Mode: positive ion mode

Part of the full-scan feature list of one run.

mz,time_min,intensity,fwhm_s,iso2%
182.962,0.19,3.4e1,22,-
147.951,0.19,2.9e1,19,-
142.990,0.27,5.0e1,15,-
114.959,0.39,3.7e1,14,-
297.084,0.43,3.2e1,23,-
114.957,0.54,3.9e1,12,-
137.965,0.54,3.2e1,27,-
147.950,0.61,3.6e1,10,-
142.990,0.65,5.9e1,13,-
185.985,0.65,2.8e1,17,-
114.962,0.66,4.5e1,13,-
146.164,0.71,3.0e2,5,-
129.139,0.71,4.7e1,6,-
110.004,0.73,9.6e2,4,-
198.937,0.73,9.1e2,5,-
442.874,0.73,4.0e2,5,-
223.988,0.73,3.7e2,5,-
111.010,0.73,3.4e2,5,-
112.006,0.73,3.2e2,5,-
556.855,0.73,2.4e2,4,-
344.872,0.73,2.3e2,4,-
183.962,0.73,1.9e2,5,-
128.020,0.73,1.4e2,5,-
426.898,0.73,1.4e2,4,-
224.990,0.73,1.3e2,4,-
129.038,0.73,1.2e2,4,-
151.037,0.73,1.2e2,4,-
413.870,0.73,1.2e2,4,-
528.858,0.73,8.2e1,4,-
214.915,0.75,6.6e2,5,-
182.962,0.75,4.8e2,5,-
458.852,0.75,4.6e2,5,-
125.986,0.75,4.1e2,5,-
328.894,0.75,3.5e2,5,-
312.918,0.75,1.9e2,5,-
170.067,0.75,5.9e1,4,-
114.103,0.77,1.6e2,3,-
185.032,0.85,6.3e2,3,-
174.895,0.85,1.5e2,3,-
156.076,0.85,1.1e2,7,-
102.055,0.85,3.9e1,8,-
104.105,0.87,3.9e2,5,-
176.101,0.88,6.9e2,4,-
265.109,0.90,9.9e1,3,-
191.102,0.94,5.1e2,5,-
371.158,0.94,3.1e2,3,-
370.165,0.94,2.7e2,6,-
281.048,0.94,3.0e1,22,-
234.017,0.95,1.2e3,4,-
342.130,0.95,7.8e2,4,-
147.074,0.95,6.2e2,10,-
343.126,0.95,2.4e2,4,-
116.070,0.95,2.3e2,5,-
297.078,0.95,3.4e1,10,-
391.118,0.97,6.9e2,5,-
381.076,0.97,2.8e2,6,-
175.117,0.97,2.4e2,8,-
124.039,0.97,2.1e2,3,-
263.086,0.97,9.4e1,7,-
127.039,0.97,3.1e1,6,-
436.135,0.99,8.7e1,4,-
454.148,0.99,7.3e1,6,-
263.015,0.99,7.1e1,8,-
493.979,1.00,4.2e1,4,-
118.085,1.04,7.8e1,7,-
201.973,1.04,4.1e1,12,-
195.928,1.04,3.4e1,20,-
172.978,1.12,3.0e1,11,-
436.138,1.19,4.5e1,8,-
256.080,1.22,6.0e1,6,-
281.052,1.22,3.2e1,23,-
154.966,1.22,3.0e1,16,-
124.038,1.24,3.3e1,7,-
139.989,1.28,3.5e1,11,-
114.955,1.28,3.0e1,9,-
212.058,1.29,7.2e1,5,-
118.085,1.31,1.2e2,4,-
186.973,1.31,7.2e1,14,-
187.987,1.36,5.3e1,9,-
436.140,1.38,1.1e2,7,-
154.964,1.39,2.8e1,6,-
169.034,1.41,6.7e1,6,-
297.080,1.41,4.6e1,44,-
186.980,1.43,6.6e1,12,-
157.975,1.46,1.9e2,5,-
172.978,1.46,4.8e1,5,-
155.974,1.46,3.6e1,7,-
309.091,1.48,5.9e2,4,-
310.087,1.48,3.4e2,3,-
179.048,1.48,2.1e2,4,-
482.110,1.48,8.1e1,3,-
150.058,1.48,4.6e1,6,-
137.046,1.48,3.5e1,9,-
364.008,1.48,3.3e1,3,-
162.024,1.48,3.1e1,4,-
454.145,1.50,3.5e2,7,-
436.135,1.50,2.9e2,9,-
456.150,1.50,3.7e1,4,-
493.973,1.51,3.6e2,5,55
358.095,1.51,1.7e2,6,-
352.114,1.51,5.9e1,5,-
411.007,1.53,9.1e1,7,-
146.064,1.53,5.6e1,4,-
178.036,1.53,5.0e1,6,-
244.127,1.55,8.4e1,7,-
175.116,1.55,3.2e1,20,-
438.127,1.55,2.9e1,6,-
231.974,1.62,1.9e2,7,-
233.969,1.62,7.5e1,9,-
130.048,1.63,4.1e2,7,2
229.973,1.65,3.6e1,9,-
228.967,1.67,5.7e1,6,-
213.964,1.68,1.0e2,5,-
254.990,1.68,9.8e1,6,-
184.985,1.73,1.3e2,49,-
101.965,1.73,9.6e1,45,-
141.959,1.75,9.4e1,46,-
139.989,1.75,4.7e1,29,-
142.992,1.75,4.5e1,48,-
143.959,1.77,3.3e2,48,44
140.995,1.77,1.1e2,44,-
114.960,1.79,4.3e1,27,-
436.138,1.80,4.4e1,10,-
270.096,1.82,5.8e1,5,-
410.120,1.82,5.3e1,12,-
190.069,1.82,2.9e1,6,-
332.129,1.84,9.2e2,4,-
410.115,1.84,7.1e1,9,-
281.053,1.84,3.0e1,13,-
256.996,1.85,3.6e1,6,-
470.104,1.87,8.3e2,4,-
237.056,1.87,4.9e2,4,-
311.025,1.87,3.0e2,5,-
238.055,1.87,2.1e2,4,-
519.118,1.87,1.9e2,4,-
145.049,1.87,1.9e2,4,-
313.022,1.87,1.4e2,5,-
163.060,1.87,1.4e2,3,-
597.993,1.87,7.8e1,4,-
193.032,1.87,7.5e1,4,-
344.096,1.87,4.1e1,3,-
218.985,1.87,3.9e1,6,-
307.076,1.89,2.0e2,4,-
613.157,1.89,8.3e1,6,-
383.045,1.89,4.5e1,5,-
194.086,1.89,2.9e1,4,-
113.022,1.92,6.6e1,4,-
141.961,1.96,7.5e1,13,-
515.108,1.96,2.9e1,6,-
132.102,1.97,1.6e2,4,-
509.989,1.99,5.8e1,5,-
138.979,1.99,3.5e1,7,-
210.061,2.01,6.5e1,4,-
297.084,2.01,2.9e1,13,-
143.033,2.04,4.4e1,3,-
132.101,2.06,2.1e2,4,-
366.131,2.06,1.8e2,4,-
522.197,2.06,9.2e1,4,-
142.989,2.06,3.8e1,28,-
102.127,2.06,3.0e1,4,-
141.959,2.07,8.3e1,74,-
139.987,2.07,4.9e1,46,-
137.965,2.07,3.0e1,18,-
114.957,2.11,2.8e1,11,-
154.967,2.14,4.1e1,52,-
139.990,2.14,3.9e1,8,-
468.165,2.16,3.8e1,4,-
124.038,2.19,7.5e2,3,-
286.089,2.19,2.7e2,4,-
140.954,2.19,3.7e1,17,-
176.968,2.21,3.4e1,7,-
147.048,2.21,3.0e1,3,-
306.097,2.24,4.1e2,3,-
308.099,2.24,4.6e1,6,-
422.127,2.26,6.4e1,9,-
459.169,2.30,8.1e1,3,-
538.124,2.31,1.1e2,3,-
286.139,2.33,3.0e1,6,-
133.972,2.35,2.8e1,9,-
182.964,2.36,2.8e1,17,-
142.990,2.40,3.0e1,27,-
186.971,2.41,7.3e1,7,-
185.992,2.43,3.0e1,8,-
361.004,2.47,1.5e2,3,-
143.032,2.48,6.0e1,5,-
392.090,2.50,3.0e1,6,-
186.956,2.52,5.3e1,28,-
130.967,2.52,3.0e1,42,-
223.985,2.55,3.9e1,4,-
114.966,2.55,2.8e1,33,-
166.084,2.57,5.1e2,5,-
120.079,2.57,2.4e2,4,-
379.001,2.60,5.0e1,5,-
165.982,2.62,7.6e1,6,-
145.051,2.62,2.8e1,7,-
138.979,2.64,5.4e1,40,-
127.039,2.67,1.1e2,4,-
125.022,2.77,2.6e2,4,-
113.964,2.77,4.9e1,54,-
101.507,2.81,3.6e1,24,-
176.969,2.84,1.9e2,4,-
363.021,2.84,1.1e2,4,-
137.966,2.84,3.3e1,9,-
192.140,2.87,5.5e2,4,-
182.961,2.91,2.8e1,27,-
154.966,2.93,4.2e1,33,-
125.966,2.94,3.1e1,94,-
310.158,2.96,2.7e2,6,-
139.988,3.01,4.3e1,22,-
298.095,3.04,4.2e1,3,-
114.965,3.10,3.0e1,11,-
477.978,3.13,7.7e2,3,-
342.101,3.13,1.8e2,3,-
114.055,3.18,5.6e1,4,-
140.950,3.21,4.2e1,7,-
101.508,3.25,3.5e1,30,-
141.961,3.28,8.1e1,19,-
130.967,3.30,2.9e1,30,-
111.021,3.30,2.8e1,5,-
113.964,3.32,5.2e1,49,-
696.283,3.33,1.9e2,9,-
182.962,3.33,2.8e1,23,-
176.971,3.35,3.9e1,6,-
178.985,3.37,2.8e1,10,-
234.098,3.38,2.3e2,3,-
252.108,3.40,4.3e2,4,-
550.034,3.40,4.3e2,3,-
552.029,3.40,2.5e2,4,-
504.986,3.42,3.0e2,3,-
207.060,3.44,3.3e2,6,-
130.065,3.44,2.8e2,4,-
225.075,3.44,1.4e2,5,-
489.049,3.44,1.2e2,3,-
140.991,3.50,6.3e1,7,-
309.149,3.52,4.5e1,7,-
757.222,3.55,2.0e2,5,-
139.987,3.59,4.7e1,20,-
130.968,3.61,3.5e1,15,-
354.139,3.61,3.3e1,3,-
142.991,3.61,3.1e1,10,-
145.955,3.66,7.7e1,41,-
130.965,3.66,2.8e1,22,-
141.958,3.71,7.1e1,64,-
125.963,3.71,3.5e1,19,-
353.132,3.72,2.6e2,4,-
696.274,3.72,4.3e1,7,-
741.220,3.74,7.1e2,3,-
140.953,3.74,6.0e1,58,-
114.964,3.74,3.3e1,5,-
364.122,3.76,1.6e2,3,-
138.977,3.81,6.2e1,13,-
878.118,3.83,2.7e2,4,-
559.282,3.83,5.3e1,4,-
225.072,3.84,1.2e3,4,-
415.079,3.84,6.4e2,3,-
829.169,3.84,5.8e2,4,-
667.113,3.84,5.2e2,3,-
609.640,3.84,5.1e2,5,-
208.068,3.84,3.5e2,4,-
416.077,3.84,3.1e2,5,-
386.117,3.84,3.0e2,5,-
404.151,3.84,3.0e2,4,-
440.036,3.84,2.8e2,4,-
795.228,3.84,2.7e2,5,-
489.051,3.84,2.5e2,5,-
387.122,3.84,1.9e2,4,-
176.968,3.84,1.8e2,5,-
491.031,3.84,1.7e2,5,-
224.066,3.84,1.4e2,5,-
236.990,3.84,1.3e2,5,-
496.992,3.84,1.0e2,3,-
409.109,3.84,8.8e1,3,-
494.994,3.84,8.5e1,4,-
175.038,3.84,8.1e1,3,-
145.049,3.84,6.3e1,4,-
310.165,3.84,6.3e1,6,-
545.115,3.84,5.3e1,7,-
238.987,3.84,5.2e1,9,-
955.059,3.84,4.1e1,4,-
127.038,3.84,3.6e1,4,-
720.325,3.91,1.4e2,6,-
757.220,3.91,1.2e2,7,-
404.151,3.98,4.5e2,3,-
225.074,3.98,3.3e2,5,-
208.068,3.98,8.0e1,5,-
100.012,3.98,4.8e1,15,-
611.157,4.00,2.6e3,4,10
720.333,4.00,3.5e2,6,12
145.048,4.00,8.4e1,3,-
489.054,4.00,7.5e1,5,-
127.039,4.00,3.8e1,4,-
425.081,4.00,3.4e1,4,-
105.035,4.01,6.1e1,5,-
111.018,4.01,6.1e1,6,-
558.277,4.01,3.4e1,4,-
757.216,4.10,2.8e2,4,-
125.966,4.10,3.1e1,23,-
759.227,4.10,2.9e1,3,-
741.224,4.22,1.2e2,3,-
138.979,4.22,7.0e1,80,-
154.967,4.22,4.7e1,43,-
140.952,4.23,6.4e1,35,-
111.018,4.25,4.6e1,9,-
433.109,4.27,2.5e2,6,-
697.097,4.27,1.0e2,5,-
648.074,4.27,8.6e1,4,-
595.162,4.29,2.7e3,6,-
127.039,4.29,9.3e1,4,-
418.058,4.29,6.8e1,6,-
974.215,4.29,3.9e1,4,-
420.086,4.29,3.5e1,4,-
207.066,4.29,3.2e1,10,-
235.177,4.30,8.7e2,6,-
710.219,4.30,1.5e2,5,-
449.104,4.32,4.6e2,4,-
544.053,4.32,3.0e1,5,-
625.175,4.34,7.3e2,3,-
815.329,4.47,2.8e1,3,-
160.076,4.54,4.1e2,3,-
539.990,4.54,3.5e2,4,27
534.993,4.54,2.6e2,3,-
118.032,4.54,1.4e2,4,-
237.068,4.54,1.3e2,4,-
130.064,4.54,4.8e1,3,-
207.136,4.57,5.8e1,3,-
182.961,4.59,3.1e1,37,-
579.168,4.63,9.6e2,4,-
433.109,4.63,2.8e2,4,-
140.993,4.64,6.3e1,28,-
142.990,4.64,2.8e1,36,-
137.965,4.66,5.1e1,68,-
558.277,4.74,2.6e3,7,8
590.268,4.74,1.5e2,9,-
606.262,4.74,1.3e2,7,-
557.269,4.74,9.2e1,7,-
140.991,4.74,6.6e1,20,-
574.271,4.74,5.4e1,4,-
324.983,4.74,4.1e1,4,-
541.183,4.86,5.0e1,6,-
512.205,4.88,1.0e2,3,-
207.061,4.91,1.5e3,4,-
208.068,4.91,2.8e2,4,-
394.039,4.91,2.7e2,4,-
231.974,4.91,2.4e2,6,-
647.123,4.91,1.8e2,5,-
438.026,4.91,1.4e2,4,-
396.037,4.91,1.2e2,6,-
339.069,4.91,1.1e2,5,-
233.971,4.91,9.2e1,5,-
355.012,4.91,8.8e1,4,-
436.026,4.91,6.9e1,5,-
187.985,4.91,3.8e1,7,-
477.029,4.91,3.4e1,3,-
169.976,4.91,2.8e1,4,-
325.054,4.93,4.9e1,6,-
350.011,4.93,4.8e1,6,-
185.979,4.93,3.3e1,6,-
397.004,5.00,2.4e2,3,-
399.000,5.00,1.3e2,5,-
435.023,5.00,8.5e1,3,-
114.037,5.03,7.0e1,5,-
552.009,5.05,1.7e3,4,52
254.082,5.05,9.1e2,4,-
416.132,5.05,6.5e2,4,-
132.047,5.05,4.3e2,4,-
469.044,5.05,3.3e2,4,-
556.005,5.05,2.4e2,4,-
105.033,5.05,1.5e2,5,-
545.011,5.05,6.4e1,4,-
130.966,5.10,3.4e1,89,-
154.967,5.12,4.0e1,13,-
128.952,5.12,3.3e1,63,-
111.018,5.19,7.1e1,5,-
140.952,5.19,6.8e1,118,-
108.960,5.22,2.8e1,10,-
186.957,5.25,6.2e1,15,-
142.986,5.25,3.1e1,19,-
440.066,5.31,9.4e1,4,-
520.025,5.32,5.3e2,4,58
222.097,5.32,3.0e2,4,-
437.062,5.32,1.5e2,4,-
384.146,5.32,1.4e2,4,-
204.087,5.32,9.6e1,4,-
524.020,5.32,6.3e1,4,-
112.017,5.32,3.2e1,8,-
111.018,5.34,7.7e1,8,-
187.926,5.34,3.0e1,14,-
182.962,5.37,3.3e1,60,-
145.954,5.39,8.0e1,73,-
575.175,5.46,2.8e2,5,-
207.065,5.46,7.1e1,6,-
108.962,5.54,2.8e1,54,-
111.017,5.56,1.2e2,4,-
112.014,5.56,6.0e1,11,-
125.963,5.58,4.3e1,10,-
141.959,5.60,8.8e1,116,-
184.985,5.60,7.7e1,32,-
128.955,5.61,2.8e1,11,-
139.988,5.66,4.8e1,38,-
142.993,5.70,2.9e1,9,-
